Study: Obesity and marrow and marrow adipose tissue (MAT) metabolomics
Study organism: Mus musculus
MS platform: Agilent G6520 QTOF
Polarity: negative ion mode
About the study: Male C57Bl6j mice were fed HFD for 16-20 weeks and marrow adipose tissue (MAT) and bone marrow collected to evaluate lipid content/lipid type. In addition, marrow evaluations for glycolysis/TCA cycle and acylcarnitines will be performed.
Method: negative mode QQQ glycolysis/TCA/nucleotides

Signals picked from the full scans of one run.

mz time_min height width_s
236.902 19.16 3.0e3 19
368.836 19.16 2.0e3 19
977.936 19.16 1.8e3 15
330.881 19.18 3.6e3 17
214.892 19.18 2.9e3 21
488.793 19.18 2.1e3 20
978.043 19.18 1.6e3 11
194.946 19.19 5.6e3 18
977.824 19.19 2.5e3 10
334.869 19.19 1.7e3 16
1100.553 19.19 1.6e3 13
450.839 19.21 3.0e3 18
1100.177 19.21 2.3e3 14
314.902 19.23 4.8e3 19
1084.174 19.24 1.6e3 11
1100.056 19.26 1.8e3 14
963.596 19.26 1.7e3 8
284.268 19.28 5.0e3 96
303.084 19.28 3.7e3 7
234.911 19.28 2.9e3 12
285.074 19.28 2.0e3 5
119.036 19.28 1.6e3 46
362.051 19.31 5.0e3 7
445.017 19.34 2.1e3 8
448.998 19.39 5.4e3 16
464.973 19.39 3.0e3 15
677.089 19.39 1.9e3 10
639.132 19.41 5.6e3 10
433.024 19.41 2.9e3 19
187.078 19.47 2.4e3 8
431.017 19.49 3.4e3 53
282.252 19.62 3.2e3 113
141.017 19.76 4.0e3 4
336.046 19.76 2.9e3 5
116.970 19.76 2.6e3 6
941.211 19.77 6.2e3 32
979.168 19.77 6.2e3 8
681.067 19.77 6.0e3 15
366.995 19.77 5.3e3 12
373.003 19.77 4.7e3 4
